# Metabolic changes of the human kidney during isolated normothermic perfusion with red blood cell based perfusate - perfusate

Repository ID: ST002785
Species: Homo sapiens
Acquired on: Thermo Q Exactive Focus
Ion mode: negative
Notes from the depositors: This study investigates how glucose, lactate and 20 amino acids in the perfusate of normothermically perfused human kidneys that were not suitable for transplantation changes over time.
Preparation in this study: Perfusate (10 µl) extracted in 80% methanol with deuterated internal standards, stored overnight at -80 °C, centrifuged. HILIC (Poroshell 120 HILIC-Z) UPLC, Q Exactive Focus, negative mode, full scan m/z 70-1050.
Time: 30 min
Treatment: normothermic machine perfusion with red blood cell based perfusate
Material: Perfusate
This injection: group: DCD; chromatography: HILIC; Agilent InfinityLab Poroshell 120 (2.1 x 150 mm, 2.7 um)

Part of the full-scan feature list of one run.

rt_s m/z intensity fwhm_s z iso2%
68 353.200 1.1e5 3 1 -
68 201.023 8.9e4 4 - -
68 206.929 8.4e4 4 - -
68 208.926 5.3e4 4 - -
69 156.912 3.4e4 58 - -
69 116.010 6.8e4 71 - -
69 183.005 5.0e4 5 - -
69 397.227 3.8e4 4 - -
69 134.865 2.0e5 40 - -
69 271.985 6.1e4 4 - -
70 182.009 1.8e5 4 1 -
70 172.991 9.0e4 4 - -
71 367.158 4.4e4 4 - -
71 172.025 7.6e4 4 - -
71 315.136 3.9e4 4 - -
72 176.984 1.3e5 85 - -
72 369.174 4.5e4 4 - -
72 157.872 1.6e5 4 - -
72 178.880 6.3e4 3 - -
73 179.918 7.1e4 4 - -
73 146.908 5.2e4 4 - -
73 192.078 4.3e4 69 - -
73 159.869 3.8e4 4 - -
74 695.310 2.1e5 6 1 8
75 238.077 2.2e5 5 2 -
76 126.905 9.9e4 20 - -
76 439.297 5.6e4 6 1 -
76 431.087 2.0e5 6 - -
76 210.088 1.5e5 71 - -
76 388.155 4.9e4 4 - -
76 447.082 3.6e4 14 - -
76 91.022 8.3e4 3 - -
76 240.064 4.3e4 2 - -
76 265.181 3.7e4 13 - -
77 239.085 3.6e4 4 - -
77 179.056 3.6e4 15 - -
78 91.022 1.2e5 4 - -
78 367.212 9.9e4 4 1 -
78 221.104 2.1e5 71 - -
78 194.082 7.8e4 4 - -
